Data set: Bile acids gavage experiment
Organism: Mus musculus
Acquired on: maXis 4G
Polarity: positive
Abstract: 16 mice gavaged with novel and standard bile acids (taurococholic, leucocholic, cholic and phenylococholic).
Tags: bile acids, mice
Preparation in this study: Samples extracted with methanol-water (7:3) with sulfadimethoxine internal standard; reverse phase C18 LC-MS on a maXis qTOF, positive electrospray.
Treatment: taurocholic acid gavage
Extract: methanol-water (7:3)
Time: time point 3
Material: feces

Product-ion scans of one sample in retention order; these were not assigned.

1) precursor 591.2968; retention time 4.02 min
{"ms2": [[86.104,20],[104.062,13],[110.077,14],[116.075,57],[120.084,45],[137.061,16],[177.057,22],[180.104,21],[188.092,89],[190.105,22],[213.121,12],[215.102,13],[233.166,16],[263.137,48],[283.164,22],[301.172,100],[329.160,25],[589.263,14]]}

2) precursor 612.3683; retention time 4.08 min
{"ms2": [[86.102,14],[157.136,80],[171.116,9],[185.131,67],[213.162,11],[242.152,100],[270.183,28],[318.178,9],[327.240,28],[328.239,10],[341.219,17],[355.235,55],[356.234,10],[383.260,13],[426.308,24],[454.304,39],[455.303,12],[468.319,9]]}

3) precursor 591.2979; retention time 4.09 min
{"ms2": [[116.072,6],[120.084,23],[145.098,6],[147.115,7],[180.104,7],[183.114,6],[188.094,88],[189.098,14],[191.074,9],[220.136,9],[251.125,9],[261.125,6],[263.137,27],[283.166,12],[301.174,100],[302.181,15],[329.170,30],[572.319,6]]}

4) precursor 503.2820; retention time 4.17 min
{"ms2": [[86.101,5],[100.078,4],[112.116,12],[116.074,18],[120.084,23],[126.134,4],[127.090,5],[146.101,2],[152.112,2],[169.134,29],[170.139,3],[197.128,6],[213.160,100],[214.164,11],[241.155,26],[242.159,4],[263.138,19]]}

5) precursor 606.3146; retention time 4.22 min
{"ms2": [[120.087,3],[149.060,3],[205.129,3],[206.118,100],[207.122,9],[236.093,3],[236.127,8],[277.190,56],[278.195,10],[293.186,6],[440.252,48],[441.249,19],[442.255,6],[458.263,35],[459.263,14],[460.267,3],[466.229,3],[606.310,7]]}

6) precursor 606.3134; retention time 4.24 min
{"ms2": [[206.119,100],[207.123,16],[222.115,9],[236.129,8],[263.143,4],[277.192,54],[278.194,10],[293.185,10],[299.142,4],[357.100,6],[359.171,4],[425.246,4],[440.253,47],[441.249,13],[442.270,7],[458.263,36],[459.271,11],[606.313,7]]}

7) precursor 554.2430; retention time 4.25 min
{"ms2": [[70.073,7],[120.087,18],[165.056,8],[166.087,7],[180.102,18],[203.069,9],[221.133,7],[233.165,32],[251.168,8],[261.161,10],[263.136,10],[283.105,9],[287.126,7],[345.164,7],[518.218,11],[536.241,27],[551.327,8],[554.244,100]]}

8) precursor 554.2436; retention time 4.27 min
{"ms2": [[110.075,17],[120.084,13],[121.066,13],[129.104,10],[136.076,16],[137.063,8],[146.063,9],[163.080,9],[173.126,9],[180.099,10],[211.141,8],[213.066,10],[226.118,8],[261.156,9],[285.117,8],[299.084,8],[536.234,16],[554.243,100]]}

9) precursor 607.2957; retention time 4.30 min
{"ms2": [[116.076,16],[120.083,10],[147.050,8],[204.088,100],[205.094,12],[206.120,20],[263.145,27],[265.158,7],[277.194,16],[311.080,8],[317.172,81],[333.066,11],[345.168,26],[346.171,8],[359.164,8],[440.254,11],[441.279,8],[458.269,10]]}

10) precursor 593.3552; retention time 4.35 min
{"ms2": [[169.131,6],[177.054,8],[187.148,16],[203.071,4],[215.139,8],[227.120,13],[263.141,9],[293.151,7],[343.165,14],[344.171,20],[467.239,25],[468.244,19],[470.246,5],[554.248,32],[572.263,8],[573.268,7],[591.230,6],[591.320,100]]}

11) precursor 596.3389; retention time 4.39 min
{"ms2": [[227.116,100],[228.121,26],[322.188,70],[340.204,29],[345.176,50],[350.183,48],[368.196,24],[442.270,17],[463.273,42],[464.276,21],[468.244,51],[469.249,41],[470.264,31],[481.283,26],[554.245,39],[593.328,49],[594.340,24],[596.338,21]]}

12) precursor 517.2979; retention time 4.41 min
{"ms2": [[114.092,11],[116.074,17],[120.080,21],[126.027,14],[126.126,17],[130.088,9],[141.106,13],[169.133,16],[177.054,12],[183.149,11],[208.069,11],[227.177,100],[228.176,24],[241.191,9],[255.175,30],[263.147,21],[337.251,9],[515.283,10]]}

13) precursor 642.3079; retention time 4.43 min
{"ms2": [[110.077,52],[116.075,54],[120.086,80],[136.080,100],[171.156,50],[177.056,70],[180.105,65],[187.149,50],[219.139,86],[233.113,63],[238.105,60],[269.167,49],[294.216,50],[331.182,54],[349.150,52],[386.186,57],[406.126,69],[409.216,50]]}

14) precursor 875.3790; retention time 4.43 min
{"ms2": [[136.083,3],[159.084,3],[177.060,14],[227.170,4],[229.152,3],[263.134,4],[267.167,3],[293.143,4],[295.146,3],[325.100,3],[367.126,3],[374.240,3],[489.305,3],[506.247,3],[525.451,3],[593.323,5],[701.340,3],[875.379,100]]}

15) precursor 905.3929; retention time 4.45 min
{"ms2": [[177.059,2],[229.155,1],[251.150,1],[293.150,1],[344.167,1],[371.256,1],[374.243,1],[461.182,1],[478.255,1],[482.224,1],[489.303,1],[512.277,1],[530.212,1],[591.312,1],[593.332,3],[594.328,1],[903.378,2],[905.393,100]]}

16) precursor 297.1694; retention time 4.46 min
{"ms2": [[108.084,9],[110.063,17],[124.078,54],[125.084,25],[126.091,9],[136.078,16],[164.072,28],[166.090,13],[180.102,9],[211.122,30],[212.126,14],[225.140,21],[269.128,21],[271.142,26],[283.144,29],[284.147,14],[285.157,100],[286.165,17]]}

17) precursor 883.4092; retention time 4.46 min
{"ms2": [[267.164,5],[298.106,4],[315.127,9],[323.087,54],[324.089,16],[347.155,4],[422.153,8],[439.181,34],[440.180,11],[493.189,12],[494.197,5],[589.244,23],[590.257,8],[615.229,8],[617.247,100],[618.248,44],[619.244,8],[883.411,11]]}

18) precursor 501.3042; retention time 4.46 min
{"ms2": [[86.100,3],[98.102,16],[116.075,14],[120.085,6],[129.106,4],[132.084,18],[134.100,16],[177.053,3],[217.171,69],[218.169,7],[228.050,14],[229.156,7],[245.166,100],[246.168,19],[273.159,47],[274.165,5],[343.159,3],[387.070,5]]}

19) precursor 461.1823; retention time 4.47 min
{"ms2": [[116.075,41],[120.085,100],[121.087,10],[170.120,39],[187.149,7],[198.115,31],[228.046,9],[233.163,7],[253.093,8],[254.085,5],[263.139,42],[264.148,7],[271.100,5],[344.164,6],[369.066,8],[387.078,12],[445.308,5],[461.183,15]]}

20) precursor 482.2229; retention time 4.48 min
{"ms2": [[138.055,12],[156.076,16],[188.067,24],[192.102,13],[198.052,16],[238.106,61],[285.123,18],[301.150,68],[302.156,12],[339.169,40],[344.163,11],[385.173,84],[386.172,16],[398.204,82],[399.118,11],[399.203,18],[401.131,11],[482.224,100]]}

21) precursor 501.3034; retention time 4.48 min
{"ms2": [[86.102,11],[98.100,22],[105.076,7],[110.075,7],[116.074,21],[132.068,5],[132.086,13],[134.099,21],[143.083,4],[145.068,5],[217.170,44],[218.171,13],[228.046,13],[229.154,5],[245.164,100],[246.164,14],[273.158,25],[274.159,5]]}

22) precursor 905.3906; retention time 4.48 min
{"ms2": [[175.043,3],[180.101,4],[231.130,4],[242.152,5],[323.131,4],[387.069,3],[402.218,4],[471.269,4],[482.220,4],[574.243,14],[575.250,4],[577.185,5],[591.306,4],[593.326,8],[594.341,4],[902.386,4],[903.377,10],[905.392,100]]}

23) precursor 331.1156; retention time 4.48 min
{"ms2": [[107.054,2],[183.083,3],[211.075,100],[212.078,18],[225.092,5],[253.084,21],[254.089,5],[271.094,13],[272.097,3]]}

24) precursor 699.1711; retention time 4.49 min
{"ms2": [[120.088,3],[171.113,2],[180.104,3],[184.109,2],[187.150,2],[229.157,3],[263.139,3],[264.146,4],[358.156,3],[367.176,3],[369.063,78],[370.063,13],[373.172,3],[387.072,100],[388.078,15],[389.074,7],[405.095,5],[443.196,3]]}

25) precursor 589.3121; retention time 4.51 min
{"ms2": [[343.163,100],[344.169,38],[466.231,7],[467.237,6],[468.247,5],[469.256,3],[589.314,4]]}

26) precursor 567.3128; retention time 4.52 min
{"ms2": [[120.084,18],[131.050,14],[136.078,12],[177.059,9],[188.144,9],[191.078,13],[192.084,9],[212.125,11],[216.139,20],[217.142,8],[234.146,19],[235.152,9],[261.128,10],[311.174,100],[312.177,31],[472.277,10],[565.361,17],[567.317,51]]}

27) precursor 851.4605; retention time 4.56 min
{"ms2": [[169.097,22],[207.062,9],[245.184,21],[273.112,12],[282.179,19],[292.124,10],[411.191,26],[413.270,100],[414.268,22],[429.232,11],[439.187,16],[579.277,9],[607.288,10],[692.378,11],[720.359,17],[721.365,9],[808.001,14],[851.465,29]]}

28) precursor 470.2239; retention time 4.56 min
{"ms2": [[84.088,8],[136.079,7],[152.081,8],[166.040,8],[180.109,7],[205.129,8],[212.075,7],[228.050,11],[256.044,10],[261.121,20],[317.149,7],[327.126,8],[345.095,8],[345.141,100],[346.147,33],[347.155,7],[351.182,9],[368.227,8]]}

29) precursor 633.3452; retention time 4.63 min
{"ms2": [[86.102,5],[136.081,5],[137.060,6],[166.085,5],[202.088,4],[213.127,4],[227.177,4],[229.152,10],[264.123,100],[265.127,13],[277.155,4],[325.158,7],[327.140,5],[337.252,5],[377.206,54],[378.215,7],[405.198,18],[518.286,5]]}

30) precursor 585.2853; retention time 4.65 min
{"ms2": [[86.102,15],[116.077,15],[120.083,29],[147.118,12],[154.086,14],[182.078,44],[184.097,15],[210.078,26],[251.147,16],[263.140,32],[267.168,13],[277.151,26],[295.165,100],[296.167,16],[297.175,13],[323.158,61],[493.239,11],[554.253,13]]}

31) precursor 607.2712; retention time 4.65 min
{"ms2": [[145.037,3],[161.063,3],[167.075,3],[180.105,100],[181.083,4],[181.110,9],[182.083,6],[188.104,3],[202.150,6],[263.139,4],[287.139,5],[303.170,20],[304.175,4],[375.189,3],[481.223,3],[482.225,5],[510.230,4],[563.252,8]]}

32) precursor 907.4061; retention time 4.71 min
{"ms2": [[120.088,3],[180.104,5],[181.084,3],[193.081,3],[197.128,4],[244.129,3],[263.135,5],[265.159,3],[274.178,3],[289.151,3],[305.178,3],[413.171,3],[493.232,3],[641.238,4],[643.216,3],[905.411,8],[905.770,3],[907.413,100]]}

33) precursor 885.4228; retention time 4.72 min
{"ms2": [[147.051,6],[263.135,8],[267.172,100],[268.172,12],[269.169,6],[281.145,6],[303.163,8],[348.060,7],[353.101,17],[441.204,6],[460.200,6],[531.285,6],[619.263,80],[620.265,26],[621.285,7],[675.849,6],[742.330,7],[885.427,37]]}

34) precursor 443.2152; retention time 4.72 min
{"ms2": [[110.077,10],[134.045,11],[137.062,100],[138.062,10],[138.091,9],[148.009,22],[166.088,9],[173.127,11],[177.054,51],[243.212,10],[250.142,25],[267.171,32],[353.098,17],[353.233,9],[355.082,10],[371.251,22],[426.242,10],[441.204,14]]}

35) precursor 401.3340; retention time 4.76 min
{"ms2": [[95.089,7],[109.104,13],[133.106,7],[155.113,5],[173.121,5],[183.061,5],[194.062,7],[226.183,5],[228.047,100],[229.054,6],[242.175,8],[256.039,5],[267.228,9],[348.287,16],[366.300,26],[367.295,9],[383.324,8],[384.308,8]]}

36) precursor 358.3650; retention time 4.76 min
{"ms2": [[121.106,5],[128.071,4],[133.106,7],[145.105,5],[147.059,4],[159.121,5],[162.065,5],[167.088,5],[184.058,5],[184.115,5],[184.206,17],[199.082,4],[202.221,38],[214.164,5],[215.148,5],[307.106,4],[341.153,4],[358.365,100]]}

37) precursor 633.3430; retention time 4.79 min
{"ms2": [[86.102,9],[116.075,9],[129.105,7],[130.069,8],[177.051,13],[180.102,10],[229.117,9],[244.129,9],[247.102,7],[264.122,100],[265.130,18],[281.121,7],[341.179,9],[355.197,7],[377.159,8],[377.204,27],[378.209,10],[405.202,18]]}

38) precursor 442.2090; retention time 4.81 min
{"ms2": [[137.062,100],[138.065,17],[145.032,16],[145.102,10],[177.056,48],[179.113,8],[243.211,9],[249.174,8],[250.143,11],[250.168,10],[267.167,22],[308.072,19],[309.072,13],[325.104,12],[351.084,25],[422.154,12],[439.174,15],[440.304,9]]}

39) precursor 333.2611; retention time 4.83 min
{"ms2": [[79.060,5],[81.074,5],[93.075,8],[95.092,19],[109.103,11],[164.072,6],[171.080,5],[183.118,5],[242.054,9],[258.055,14],[270.054,32],[271.059,10],[273.036,8],[286.047,14],[287.054,15],[315.048,100],[316.053,40],[331.082,28]]}

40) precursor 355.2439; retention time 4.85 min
{"ms2": [[91.059,24],[93.074,33],[95.092,40],[97.107,40],[105.076,29],[119.092,21],[131.090,35],[155.117,21],[162.066,23],[184.206,39],[185.131,20],[199.146,22],[200.204,100],[202.217,72],[211.151,31],[215.147,20],[247.166,24],[355.241,26]]}

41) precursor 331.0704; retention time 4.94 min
{"ms2": [[119.088,4],[124.041,5],[159.024,4],[167.081,9],[180.048,4],[182.064,32],[183.034,5],[184.082,5],[186.104,5],[194.063,14],[195.066,4],[213.017,5],[228.052,100],[229.061,11],[230.040,8],[235.083,4],[315.046,5],[316.055,6]]}

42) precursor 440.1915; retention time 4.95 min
{"ms2": [[145.032,33],[149.063,4],[177.057,100],[178.057,12],[209.074,3],[251.185,3],[307.096,4],[308.080,3],[325.099,9],[351.094,11],[352.086,5],[369.210,3],[369.251,3],[377.203,3],[387.254,3],[422.171,4],[423.168,3],[438.306,3]]}

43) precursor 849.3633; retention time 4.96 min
{"ms2": [[147.050,14],[177.057,100],[235.146,19],[237.110,10],[351.086,12],[355.260,39],[373.277,25],[406.257,16],[431.279,33],[437.115,20],[439.180,47],[440.195,14],[444.154,13],[445.260,18],[527.290,12],[673.319,17],[703.328,20],[807.999,19]]}

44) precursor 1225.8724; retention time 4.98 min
{"ms2": [[355.262,14],[356.262,3],[373.270,45],[374.273,12],[391.280,35],[392.283,7],[409.288,18],[410.286,4],[817.575,100],[818.581,48],[819.585,14],[820.585,3]]}

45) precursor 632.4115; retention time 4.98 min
{"ms2": [[181.113,5],[225.100,6],[229.154,7],[319.249,5],[337.251,7],[338.248,7],[348.204,5],[355.264,87],[356.264,31],[373.275,53],[374.273,21],[391.283,8],[431.277,100],[432.279,17],[447.238,6],[453.254,5],[465.253,7],[632.420,24]]}

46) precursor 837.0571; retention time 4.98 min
{"ms2": [[355.258,9],[356.262,2],[373.269,17],[374.273,4],[391.278,4],[426.315,11],[427.318,2],[429.254,3],[431.271,100],[432.274,17],[449.282,4],[512.265,7],[513.272,2],[632.407,14],[632.909,10],[633.410,4],[837.060,3]]}

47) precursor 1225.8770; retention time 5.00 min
{"ms2": [[355.260,31],[356.264,8],[371.254,3],[373.270,100],[374.272,25],[375.277,4],[391.281,35],[392.287,8],[407.280,2],[409.292,11],[410.292,2],[799.570,3],[817.582,19],[818.584,9],[819.592,3]]}

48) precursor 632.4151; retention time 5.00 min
{"ms2": [[149.130,9],[159.120,8],[185.162,8],[229.155,8],[263.144,10],[273.177,8],[337.251,23],[355.259,100],[356.261,34],[373.269,70],[374.267,12],[375.182,7],[391.276,10],[431.272,59],[432.271,12],[465.242,25],[536.228,8],[630.360,11]]}

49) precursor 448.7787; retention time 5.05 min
{"ms2": [[118.088,11],[136.065,13],[146.088,11],[159.112,14],[175.114,8],[181.130,10],[195.141,11],[207.139,8],[337.251,19],[351.219,13],[355.262,82],[356.272,21],[373.276,21],[374.285,18],[391.283,9],[411.224,18],[429.235,24],[447.244,100]]}

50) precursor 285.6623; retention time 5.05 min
{"ms2": [[105.073,36],[119.091,26],[143.089,30],[145.104,25],[159.119,60],[161.135,31],[193.036,35],[196.109,28],[197.111,38],[200.114,27],[206.116,38],[215.117,76],[224.125,100],[233.129,48],[253.111,23],[255.097,23],[269.106,29],[271.119,49]]}

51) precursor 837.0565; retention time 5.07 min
{"ms2": [[353.249,3],[355.260,8],[356.277,3],[373.267,19],[374.271,6],[391.293,6],[425.304,3],[426.317,7],[427.255,3],[429.171,3],[429.257,21],[430.266,5],[431.276,100],[432.282,16],[433.292,4],[447.272,7],[449.285,2],[632.935,2]]}

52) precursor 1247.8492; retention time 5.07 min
{"ms2": [[207.063,6],[379.295,5],[426.310,5],[427.339,5],[429.257,22],[430.265,11],[431.170,5],[431.277,100],[432.276,23],[433.284,8],[447.267,5],[836.474,5],[837.556,17],[838.560,15],[839.456,6],[839.564,24],[840.566,9],[841.440,5]]}

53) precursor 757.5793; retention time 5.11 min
{"ms2": [[177.054,3],[189.085,3],[265.153,3],[273.184,5],[290.208,5],[344.256,12],[353.230,4],[361.283,96],[362.286,20],[363.273,4],[379.293,100],[380.297,26],[381.306,3],[401.278,4],[402.268,4],[427.190,2],[512.277,3],[754.428,2]]}

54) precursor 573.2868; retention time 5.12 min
{"ms2": [[116.076,14],[154.054,11],[170.085,10],[173.133,6],[204.100,6],[239.135,9],[245.188,8],[263.136,11],[283.164,100],[284.166,19],[311.161,15],[355.247,6],[361.283,6],[384.169,6],[414.189,7],[458.222,7],[465.256,8],[558.281,8]]}

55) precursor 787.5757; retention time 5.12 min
{"ms2": [[177.052,5],[180.103,5],[239.177,3],[263.136,4],[344.260,10],[361.284,55],[362.281,10],[363.297,3],[365.322,6],[379.228,4],[379.294,100],[380.298,19],[381.292,4],[383.197,4],[401.279,4],[405.304,5],[407.188,3],[443.153,3]]}

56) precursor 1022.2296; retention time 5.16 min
{"ms2": [[355.261,9],[356.264,3],[373.272,48],[374.275,14],[391.282,100],[392.285,25],[393.291,4],[817.580,58],[818.584,30],[819.592,8]]}

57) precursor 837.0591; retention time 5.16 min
{"ms2": [[373.273,3],[391.281,5],[426.317,5],[431.273,100],[432.277,19],[449.284,2],[632.409,16],[632.910,13],[633.414,5]]}

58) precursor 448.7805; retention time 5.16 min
{"ms2": [[133.103,6],[145.104,6],[147.121,6],[159.119,12],[161.132,7],[195.138,7],[337.250,8],[355.264,50],[356.267,21],[373.276,15],[391.285,8],[410.266,11],[411.215,7],[429.232,27],[446.249,7],[446.282,13],[446.773,6],[447.247,100]]}

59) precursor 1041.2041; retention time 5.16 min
{"ms2": [[373.274,13],[391.284,16],[392.284,4],[431.282,5],[632.415,100],[632.914,68],[633.418,33],[633.919,8],[634.413,6],[817.589,7],[836.559,53],[837.063,53],[837.558,30],[838.064,9],[838.551,7],[839.076,4],[839.567,3],[861.554,6]]}

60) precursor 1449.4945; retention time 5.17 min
{"ms2": [[391.282,8],[426.314,12],[431.273,9],[817.582,30],[818.587,12],[834.607,10],[836.554,81],[837.058,85],[837.559,56],[838.063,25],[839.055,7],[839.565,100],[840.568,33],[841.575,15],[1040.722,29],[1041.208,36],[1041.711,27],[1042.208,12]]}

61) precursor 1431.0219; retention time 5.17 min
{"ms2": [[373.272,2],[391.282,12],[392.284,4],[817.580,100],[818.583,54],[819.589,15],[820.584,5]]}

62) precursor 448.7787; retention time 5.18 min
{"ms2": [[145.105,5],[159.119,15],[161.137,6],[175.147,7],[195.137,11],[199.147,7],[253.193,6],[337.253,17],[355.262,53],[356.263,13],[373.268,11],[391.277,5],[411.218,8],[429.230,32],[430.230,7],[437.269,5],[446.277,5],[447.240,100]]}

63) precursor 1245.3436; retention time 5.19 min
{"ms2": [[326.239,8],[373.277,9],[391.277,15],[392.292,9],[426.326,33],[427.350,7],[429.196,9],[431.280,24],[817.561,17],[835.503,9],[836.545,19],[837.059,17],[837.568,15],[838.555,10],[839.565,100],[840.572,24],[841.576,10],[1242.148,8]]}

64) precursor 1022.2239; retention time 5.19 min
{"ms2": [[373.274,45],[374.273,23],[391.282,100],[392.289,25],[520.276,16],[533.321,12],[536.260,13],[538.270,12],[611.269,11],[613.274,50],[614.290,18],[615.359,15],[616.220,45],[617.229,12],[618.230,50],[817.594,38],[818.569,21],[819.589,13]]}

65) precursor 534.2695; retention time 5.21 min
{"ms2": [[127.043,7],[132.083,7],[177.062,8],[184.076,8],[411.216,15],[412.222,10],[429.238,28],[430.229,10],[447.242,78],[448.242,17],[465.252,100],[466.259,27],[467.252,14],[483.259,39],[484.261,10],[511.258,14],[531.331,21],[532.353,20]]}

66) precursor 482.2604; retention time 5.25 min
{"ms2": [[86.101,15],[120.084,12],[130.067,9],[132.083,11],[158.099,35],[159.102,7],[160.079,11],[160.119,7],[169.133,13],[171.117,7],[176.109,100],[177.105,10],[188.142,41],[227.150,7],[245.165,22],[279.171,9],[289.190,50],[290.191,7]]}

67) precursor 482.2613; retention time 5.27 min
{"ms2": [[86.102,13],[105.074,8],[117.062,7],[120.085,15],[130.070,9],[132.085,11],[158.098,34],[160.076,15],[160.112,7],[169.136,23],[176.109,100],[177.114,10],[188.145,31],[203.120,7],[245.167,14],[289.191,29],[290.189,9],[447.241,6]]}

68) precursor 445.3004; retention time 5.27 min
{"ms2": [[99.084,3],[138.095,6],[153.103,4],[159.114,8],[177.056,5],[180.108,3],[181.091,4],[183.117,3],[195.139,4],[216.107,9],[251.179,4],[287.192,3],[337.250,4],[427.243,19],[428.242,6],[429.221,5],[443.202,5],[445.299,100]]}

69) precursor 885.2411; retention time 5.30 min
{"ms2": [[177.055,12],[178.057,2],[179.065,2],[199.039,2],[337.245,2],[343.076,5],[346.096,2],[355.268,4],[358.283,3],[373.271,2],[379.289,2],[463.269,2],[474.262,2],[579.140,6],[580.156,2],[597.172,2],[667.360,2],[885.243,100]]}

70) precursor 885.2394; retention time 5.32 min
{"ms2": [[177.056,14],[178.057,8],[343.081,13],[344.078,6],[345.092,5],[357.271,5],[358.276,3],[373.273,6],[431.267,4],[455.209,3],[473.329,4],[496.281,6],[539.242,3],[579.136,5],[597.149,5],[598.177,3],[666.356,4],[885.241,100]]}

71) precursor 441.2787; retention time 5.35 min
{"ms2": [[131.088,9],[141.068,7],[143.088,6],[145.105,9],[147.121,6],[149.094,9],[177.062,7],[184.074,8],[195.120,6],[223.141,6],[231.137,6],[239.130,8],[240.056,7],[335.178,6],[345.199,6],[351.212,6],[411.274,7],[441.279,100]]}

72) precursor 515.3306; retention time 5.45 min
{"ms2": [[81.078,7],[119.089,8],[195.101,8],[208.067,5],[228.049,7],[351.181,6],[393.124,20],[395.220,5],[404.225,7],[413.241,11],[431.242,16],[449.260,10],[467.265,29],[497.286,6],[497.329,8],[513.314,21],[513.363,14],[515.330,100]]}

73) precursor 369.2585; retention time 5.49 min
{"ms2": [[89.089,4],[91.058,3],[105.076,10],[110.077,8],[143.005,3],[144.080,4],[161.097,4],[169.098,6],[175.146,4],[186.131,4],[187.118,3],[201.154,4],[215.119,5],[224.058,3],[289.937,3],[334.301,4],[342.169,3],[369.261,100]]}

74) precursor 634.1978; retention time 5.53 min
{"ms2": [[107.086,10],[148.006,16],[156.085,11],[180.104,31],[347.130,11],[349.144,10],[365.140,23],[395.259,10],[511.208,12],[518.236,13],[520.272,16],[536.237,100],[537.231,30],[554.252,31],[555.259,11],[563.370,13],[631.283,10],[631.358,14]]}
